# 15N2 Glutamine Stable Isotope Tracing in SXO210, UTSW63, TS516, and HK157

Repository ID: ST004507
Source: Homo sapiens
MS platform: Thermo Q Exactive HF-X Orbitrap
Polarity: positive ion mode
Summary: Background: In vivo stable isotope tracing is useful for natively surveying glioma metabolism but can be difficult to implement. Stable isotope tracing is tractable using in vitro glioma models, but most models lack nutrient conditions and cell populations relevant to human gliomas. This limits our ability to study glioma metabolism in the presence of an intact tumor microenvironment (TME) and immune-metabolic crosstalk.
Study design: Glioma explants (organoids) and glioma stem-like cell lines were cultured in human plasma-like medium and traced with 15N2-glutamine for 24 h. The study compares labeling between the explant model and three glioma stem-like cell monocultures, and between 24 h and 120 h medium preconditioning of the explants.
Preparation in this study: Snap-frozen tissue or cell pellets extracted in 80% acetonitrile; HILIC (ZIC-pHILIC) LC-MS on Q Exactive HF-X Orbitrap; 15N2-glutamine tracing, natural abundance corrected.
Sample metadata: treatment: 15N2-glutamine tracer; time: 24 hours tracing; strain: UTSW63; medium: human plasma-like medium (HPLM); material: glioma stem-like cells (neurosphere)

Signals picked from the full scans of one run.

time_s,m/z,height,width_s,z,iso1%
388,96.927,3.5e4,37,-,-
388,185.021,3.4e4,15,-,-
388,126.022,2.6e4,14,-,-
389,116.047,3.1e5,5,-,-
389,116.093,2.7e5,7,-,-
389,163.053,1.7e5,8,-,-
389,372.099,5.4e4,5,-,-
389,123.040,3.7e4,8,-,-
390,162.049,1.5e5,8,-,-
390,199.998,1.1e5,17,-,-
390,222.054,9.2e4,16,-,-
390,258.011,5.6e4,8,-,-
390,73.077,5.0e4,9,-,-
390,223.080,4.4e4,12,-,-
390,141.005,3.0e4,19,-,-
392,354.168,1.8e5,7,-,-
392,191.982,1.6e5,7,-,-
392,110.071,1.6e5,7,-,-
392,71.068,1.5e5,7,-,-
392,239.087,1.5e5,7,-,-
392,214.038,1.2e5,8,-,-
392,255.064,1.2e5,8,-,-
392,117.044,1.0e5,7,-,-
392,420.113,8.9e4,7,-,-
392,398.119,8.0e4,6,-,-
392,277.046,7.2e4,8,-,-
392,177.005,5.4e4,5,-,-
392,82.052,4.8e4,27,-,-
392,261.069,4.6e4,10,-,-
392,318.019,4.5e4,9,-,-
392,98.060,4.5e4,10,-,-
392,138.027,3.4e4,48,-,-
392,271.142,3.3e4,6,-,-
393,176.008,3.8e5,7,-,-
393,154.026,3.4e5,7,-,-
393,114.073,2.4e5,51,-,-
393,71.063,2.1e5,7,-,-
393,198.060,1.9e5,6,-,-
393,70.066,1.9e5,6,-,-
393,224.821,1.8e5,10,-,-
393,161.031,1.7e5,7,-,-
393,138.052,1.6e5,5,-,-
393,117.091,1.2e5,7,-,-
393,231.974,6.1e4,6,-,-
393,84.063,4.6e4,24,-,-
393,269.017,4.3e4,13,-,-
393,196.003,4.0e4,8,-,-
393,732.550,3.9e4,10,-,-
393,236.016,3.4e4,10,-,-
393,77.565,3.2e4,10,-,-
393,84.911,3.2e4,13,-,-
394,166.054,1.5e5,30,-,-
394,119.083,1.5e5,7,-,-
394,216.000,1.4e5,9,-,-
394,220.042,1.3e5,8,-,-
394,200.026,1.1e5,9,-,-
394,297.079,8.9e4,9,-,-
394,369.120,7.9e4,12,-,-
394,270.147,7.2e4,9,-,-
394,252.170,7.2e4,44,-,-
394,172.152,7.1e4,10,-,-
394,300.859,6.5e4,27,-,-
394,73.078,4.8e4,7,-,-
394,76.039,4.1e4,22,-,-
394,421.172,3.7e4,10,-,-
394,77.621,3.2e4,7,-,-
395,302.045,6.1e4,12,-,-
395,157.097,4.8e4,10,-,-
395,164.091,3.6e4,16,-,-
395,206.066,3.4e4,13,-,-
396,465.142,5.4e4,26,-,-
396,128.070,5.3e4,19,-,-
396,235.079,4.6e4,15,-,-
396,123.084,3.6e4,8,-,-
396,240.104,3.2e4,7,-,-
397,241.153,2.0e5,9,-,-
397,129.065,9.3e4,17,-,-
397,139.050,7.3e4,6,-,-
397,111.055,7.1e4,27,-,-
397,195.121,4.1e4,5,-,-
397,224.907,3.1e4,6,-,-
399,239.109,1.9e5,8,-,-
399,72.081,1.9e5,6,-,-
399,189.073,5.4e4,10,-,-
399,112.112,5.2e4,35,-,-
399,225.042,4.7e4,7,-,-
400,117.068,4.9e5,6,-,-
400,198.159,1.0e5,8,-,-
400,208.117,4.7e4,13,-,-
400,341.027,4.3e4,7,-,-
400,112.050,4.3e4,13,-,-
401,239.176,1.0e5,8,-,-
401,236.072,3.8e4,9,-,-
402,315.016,4.1e5,9,-,-
402,521.166,2.6e5,8,1,21
402,384.020,1.0e5,8,-,-
402,343.077,8.7e4,8,-,-
402,405.006,7.6e4,9,-,-
402,178.122,6.6e4,5,-,-
402,317.015,6.2e4,8,-,-
402,494.155,5.8e4,12,-,-
402,237.115,5.5e4,19,-,-
402,339.035,5.4e4,10,-,-
402,399.994,5.4e4,7,-,-
402,190.107,2.9e4,7,-,-
402,80.954,2.8e4,10,-,-
403,477.203,2.2e5,8,1,26
403,559.122,1.9e5,8,-,-
403,543.148,1.8e5,7,-,-
403,298.153,1.5e5,7,-,-
403,323.061,1.2e5,7,-,-
403,184.144,1.2e5,6,-,-
403,185.164,1.2e5,9,-,-
403,336.998,1.1e5,6,-,-
403,318.078,1.1e5,7,-,-
403,537.141,1.1e5,8,-,-
403,302.113,1.0e5,6,-,-
403,499.172,9.0e4,7,-,-
403,521.154,8.4e4,7,-,-
403,575.096,8.4e4,7,-,-
403,381.045,7.8e4,9,-,-
403,240.103,7.3e4,5,-,-
403,389.032,5.0e4,8,-,-
403,143.117,4.7e4,19,-,-
403,109.076,4.4e4,29,-,-
403,324.095,3.5e4,7,-,-
403,131.118,3.2e4,14,-,-
404,157.133,4.1e5,7,-,-
404,158.153,2.2e5,9,-,-
404,206.077,1.5e5,20,-,-
404,365.071,1.3e5,9,-,-
404,229.153,1.3e5,7,-,-
404,321.024,1.2e5,10,-,-
404,368.046,1.1e5,10,-,-
404,182.031,8.5e4,15,-,-
404,359.054,8.4e4,12,-,-
404,283.056,7.1e4,6,-,-
404,193.118,7.0e4,9,-,-
404,365.059,6.5e4,8,-,-
404,301.066,6.3e4,7,-,-
404,381.033,6.2e4,7,-,-
404,403.027,6.1e4,7,-,-
404,122.096,4.0e4,17,-,-
404,359.027,3.7e4,14,-,-
404,109.101,2.4e4,13,-,-
406,166.051,4.4e5,16,1,10
406,230.185,4.1e5,10,-,-
406,136.940,2.0e5,15,-,-
406,162.128,1.4e5,5,-,-
406,166.054,1.4e5,10,-,-
406,186.995,9.1e4,15,-,-
406,302.100,8.9e4,7,-,-
406,115.123,7.5e4,9,-,-
406,463.036,6.9e4,5,-,-
406,202.968,6.9e4,10,-,-
406,467.100,3.0e4,12,-,-
406,432.084,3.0e4,23,-,-
406,107.085,3.0e4,23,-,-
406,72.482,2.8e4,16,-,-
407,199.038,3.2e5,22,-,-
407,180.978,1.2e5,13,-,-
407,119.119,7.9e4,5,-,-
407,73.076,6.8e4,14,-,-
407,156.042,6.8e4,17,-,-
407,97.076,6.6e4,17,-,-
407,224.037,4.5e4,9,-,-
407,372.099,3.6e4,13,-,-
407,113.070,3.5e4,15,-,-
407,260.905,3.2e4,12,-,-
408,162.073,3.5e5,5,-,-
408,90.091,1.7e5,49,-,-
408,162.106,1.6e5,8,-,-
408,154.004,1.5e5,14,-,-
408,278.954,1.5e5,9,-,-
408,98.975,1.4e5,13,-,-
408,184.919,1.3e5,14,-,-
408,142.034,1.3e5,20,-,-
408,184.061,1.2e5,13,-,-
408,163.109,1.2e5,9,-,-
408,131.129,8.3e4,16,-,-
408,117.102,7.2e4,13,-,-
408,448.116,6.9e4,10,-,-
408,360.953,6.5e4,14,-,-
408,138.027,5.2e4,17,-,-
408,213.159,4.9e4,19,-,-
408,160.045,4.4e4,17,-,-
408,146.165,3.7e4,15,-,-
409,167.048,4.4e5,19,-,-
409,247.003,3.4e5,13,1,13
409,124.024,2.8e5,13,-,-
409,111.091,2.4e5,10,-,-
409,161.092,2.1e5,6,-,-
409,158.012,2.0e5,17,-,-
409,222.004,1.8e5,14,-,-
409,344.979,1.5e5,12,-,-
409,329.005,1.5e5,13,-,-
409,200.067,1.3e5,8,-,-
409,200.893,1.2e5,12,-,-
409,224.819,1.2e5,14,-,-
409,162.899,1.1e5,7,-,-
409,199.000,8.9e4,8,-,-
409,200.022,8.4e4,6,-,-
409,168.945,7.3e4,14,-,-
409,89.107,7.0e4,10,-,-
409,266.922,6.6e4,7,-,-
409,184.045,5.9e4,14,-,-
409,126.055,5.2e4,16,-,-
409,300.861,5.0e4,26,-,-
409,225.071,4.7e4,8,-,-
409,186.123,4.4e4,14,-,-
409,169.037,3.8e4,21,-,-
409,242.961,3.3e4,9,-,-
409,185.021,3.3e4,17,-,-
409,77.576,3.1e4,28,-,-
409,77.633,2.9e4,20,-,-
410,102.091,3.6e5,12,-,-
410,262.976,1.9e5,15,-,-
410,184.094,1.5e5,7,-,-
410,266.864,1.5e5,13,-,-
410,206.027,1.4e5,14,-,-
410,262.981,1.4e5,15,-,-
410,250.891,1.4e5,14,-,-
410,103.039,1.3e5,9,-,-
410,201.071,1.3e5,15,-,-
410,112.978,1.0e5,14,-,-
410,146.925,8.8e4,15,-,-
410,278.950,8.1e4,8,-,-
410,82.537,5.7e4,9,-,-
410,170.096,5.2e4,26,-,-
410,372.828,5.0e4,7,-,-
410,356.854,4.4e4,6,-,-
410,294.928,3.9e4,8,-,-
411,185.058,1.4e5,15,-,-
411,136.021,1.1e5,148,-,-
411,263.060,7.2e4,9,-,-
411,290.883,6.4e4,9,-,-
411,306.857,5.9e4,16,-,-
411,85.028,5.9e4,8,-,-
411,123.040,5.2e4,15,-,-
411,165.090,5.0e4,14,-,-
411,98.060,3.8e4,14,-,-
411,302.969,3.5e4,13,-,-
411,316.079,3.1e4,11,-,-
411,200.996,2.9e4,8,-,-
411,165.000,2.8e4,8,-,-
412,162.150,3.7e5,7,-,-
412,162.125,1.5e5,6,-,-
412,74.097,1.3e5,33,-,-
412,222.054,9.7e4,16,-,-
412,224.087,6.9e4,14,-,-
412,282.838,6.0e4,8,-,-
412,159.076,5.8e4,8,-,-
412,157.133,5.4e4,13,-,-
412,368.940,5.4e4,10,-,-
412,384.915,4.6e4,9,-,-
412,102.034,4.4e4,6,-,-
412,234.917,3.8e4,12,-,-
412,196.003,3.8e4,9,-,-
412,274.909,3.4e4,14,-,-
412,322.076,3.1e4,16,-,-
412,121.064,2.8e4,8,-,-
412,85.076,2.8e4,9,-,-
414,118.065,6.9e4,12,-,-
414,187.126,5.2e4,22,-,-
414,88.021,4.4e4,8,-,-
414,92.057,4.0e4,9,-,-
414,279.038,3.0e4,12,-,-
415,226.044,3.4e5,8,-,-
415,119.049,1.9e5,7,-,-
415,147.043,1.3e5,9,-,-
415,257.992,5.6e4,8,-,-
415,286.052,5.0e4,8,-,-
415,188.091,4.6e4,10,-,-
415,368.055,4.2e4,8,-,-
415,157.108,3.9e4,12,-,-
415,308.047,3.4e4,6,-,-
415,303.993,3.3e4,7,-,-
415,385.937,2.8e4,6,-,-
416,123.044,3.9e5,7,1,6
416,242.018,1.9e5,8,-,-
416,264.000,1.1e5,8,-,-
416,95.049,9.8e4,8,-,-
416,105.042,7.3e4,18,-,-
416,248.026,4.6e4,7,-,-
416,80.954,3.5e4,9,-,-
418,118.065,6.2e4,7,-,-
418,176.139,4.6e4,13,-,-
418,195.122,3.1e4,14,-,-
418,184.064,2.4e4,8,-,-
418,109.101,2.4e4,11,-,-
418,145.097,2.4e4,11,-,-
419,303.902,2.4e4,8,-,-
421,147.076,3.6e5,13,-,-
421,173.092,3.8e4,8,-,-
421,224.908,3.4e4,12,-,-
421,172.975,3.1e4,8,-,-
421,246.889,2.8e4,9,-,-
422,177.088,2.9e5,5,-,-
422,84.044,1.2e5,26,-,-
422,112.075,9.2e4,7,-,-
422,130.086,8.1e4,9,-,-
422,220.055,8.1e4,6,-,-
422,158.081,7.0e4,8,-,-
422,198.073,6.3e4,5,-,-
422,236.029,4.1e4,6,-,-
422,322.909,3.8e4,13,-,-
422,234.144,3.8e4,6,-,-
422,149.128,2.5e4,5,-,-
423,182.092,3.4e5,8,1,8
423,244.932,2.7e4,16,-,-
424,107.966,1.4e5,13,-,-
425,338.883,5.9e4,15,-,-
425,114.892,3.8e4,15,-,-
425,127.050,3.4e4,9,-,-
427,112.895,1.4e5,14,-,-
427,247.078,1.4e5,8,-,-
427,139.914,6.3e4,14,-,-
427,304.898,6.1e4,18,-,-
427,219.026,3.8e4,9,-,-
427,293.062,3.3e4,5,-,-
427,223.080,2.8e4,13,-,-
427,148.034,2.7e4,5,-,-
427,208.934,2.6e4,14,-,-
427,432.085,2.4e4,6,-,-
428,198.973,2.5e5,8,-,-
428,155.010,1.8e5,8,-,-
428,214.947,1.5e5,6,-,-
428,176.992,4.3e4,5,-,-
428,126.970,4.2e4,16,-,-
429,166.107,4.5e5,27,-,-
429,194.102,1.6e5,7,-,-
429,277.088,7.4e4,6,-,-
431,280.007,3.5e5,9,-,-
431,199.085,3.4e5,8,-,-
431,171.112,2.4e5,21,-,-
431,477.089,2.2e5,7,-,-
431,273.999,1.7e5,9,-,-
431,409.175,1.4e5,5,-,-
431,223.063,1.3e5,66,-,-
431,112.087,1.2e5,20,-,-
431,321.105,1.1e5,6,-,-
431,72.081,1.1e5,6,-,-
431,188.091,8.5e4,10,-,-
431,315.984,7.3e4,12,-,-
431,77.621,6.9e4,7,-,-
431,274.273,6.7e4,10,-,-
431,120.065,5.9e4,8,-,-
431,446.074,5.2e4,9,-,-
431,371.112,5.2e4,9,-,-
432,380.147,3.8e5,7,-,-
432,199.086,3.4e5,6,-,-
432,224.819,3.0e5,6,-,-
432,455.106,2.8e5,7,-,-
432,461.115,2.5e5,7,-,-
432,433.124,2.1e5,6,-,-
432,261.096,1.9e5,7,-,-
432,197.360,1.3e5,6,-,-
432,314.021,1.3e5,7,-,-
432,424.092,1.2e5,7,-,-
432,343.003,1.2e5,9,-,-
432,300.859,9.4e4,7,-,-
432,263.073,8.4e4,12,-,-
432,381.144,7.7e4,7,-,-
432,214.090,7.5e4,8,-,-
432,222.083,7.5e4,9,-,-
432,493.062,6.8e4,6,-,-
432,139.050,6.0e4,12,-,-
432,102.055,5.8e4,21,-,-
432,210.079,5.7e4,20,-,-
432,82.537,5.6e4,9,-,-
432,97.039,5.5e4,21,-,-
432,260.024,5.0e4,6,-,-
432,282.118,4.9e4,20,-,-
432,124.039,4.6e4,19,-,-
432,101.109,4.0e4,6,-,-
433,264.034,3.1e5,9,-,-
433,385.127,2.3e5,7,-,-
433,224.822,1.8e5,10,-,-
433,408.118,1.8e5,8,-,-
433,88.050,1.6e5,12,-,-
433,295.981,1.6e5,8,-,-
433,298.047,1.2e5,7,-,-
433,402.129,1.1e5,8,-,-
433,248.058,8.5e4,16,-,-
433,300.010,7.9e4,9,-,-
433,284.133,7.5e4,6,-,-
433,186.123,7.1e4,9,-,-
433,430.100,6.5e4,9,-,-
433,144.066,6.0e4,9,-,-
433,77.565,4.8e4,6,-,-
433,321.993,4.6e4,9,-,-
433,150.026,3.4e4,15,-,-
435,150.112,1.9e5,37,-,-
435,198.109,1.5e5,9,-,-
435,198.101,1.1e5,7,-,-
435,786.160,9.8e4,9,-,-
435,185.128,8.8e4,6,-,-
435,278.028,8.5e4,10,-,-
435,162.076,6.2e4,33,-,-
436,205.068,3.6e5,7,-,-
